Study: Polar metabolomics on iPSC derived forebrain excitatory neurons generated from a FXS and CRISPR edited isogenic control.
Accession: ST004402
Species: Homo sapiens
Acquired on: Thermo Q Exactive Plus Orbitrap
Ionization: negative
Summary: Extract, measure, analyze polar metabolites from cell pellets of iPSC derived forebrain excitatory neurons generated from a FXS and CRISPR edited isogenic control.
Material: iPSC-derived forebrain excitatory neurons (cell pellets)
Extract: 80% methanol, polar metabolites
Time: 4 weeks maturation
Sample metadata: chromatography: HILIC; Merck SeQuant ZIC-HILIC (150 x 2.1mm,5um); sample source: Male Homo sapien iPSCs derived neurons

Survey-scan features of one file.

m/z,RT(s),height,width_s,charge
134.046,7,3.8e5,9,-
106.040,17,9.3e6,10,-
107.035,18,4.2e6,23,-
134.046,20,4.2e5,10,-
166.053,27,1.3e6,111,-
80.964,34,4.1e5,9,-
134.046,34,3.9e5,9,-
106.040,36,8.0e6,7,-
134.046,42,4.1e5,25,-
145.051,47,1.8e6,18,-
107.035,53,5.8e6,16,-
106.040,55,1.2e7,19,-
106.040,62,1.3e7,6,-
80.964,62,4.3e5,158,-
134.046,72,3.9e5,16,-
106.040,82,1.4e7,4,-
134.046,85,3.9e5,15,-
106.040,98,1.8e7,18,-
107.035,98,8.5e6,67,-
83.024,98,4.2e6,58,-
145.051,98,3.3e6,77,-
147.067,98,9.5e5,80,1
225.089,98,4.0e5,57,1
200.094,98,3.6e5,80,-
117.020,98,3.4e5,10,-
201.078,98,3.2e5,49,-
138.030,98,3.1e5,57,-
89.013,98,3.1e5,49,-
159.030,98,2.7e5,68,-
885.551,111,2.1e6,9,1
838.561,111,1.5e6,9,1
810.531,111,1.3e6,9,1
836.546,111,8.7e5,7,1
788.547,111,8.3e5,10,1
812.545,111,5.8e5,9,1
883.536,111,5.4e5,9,1
786.531,111,5.2e5,7,1
760.515,111,4.5e5,9,1
421.227,111,3.7e5,7,-
485.283,112,3.5e6,9,1
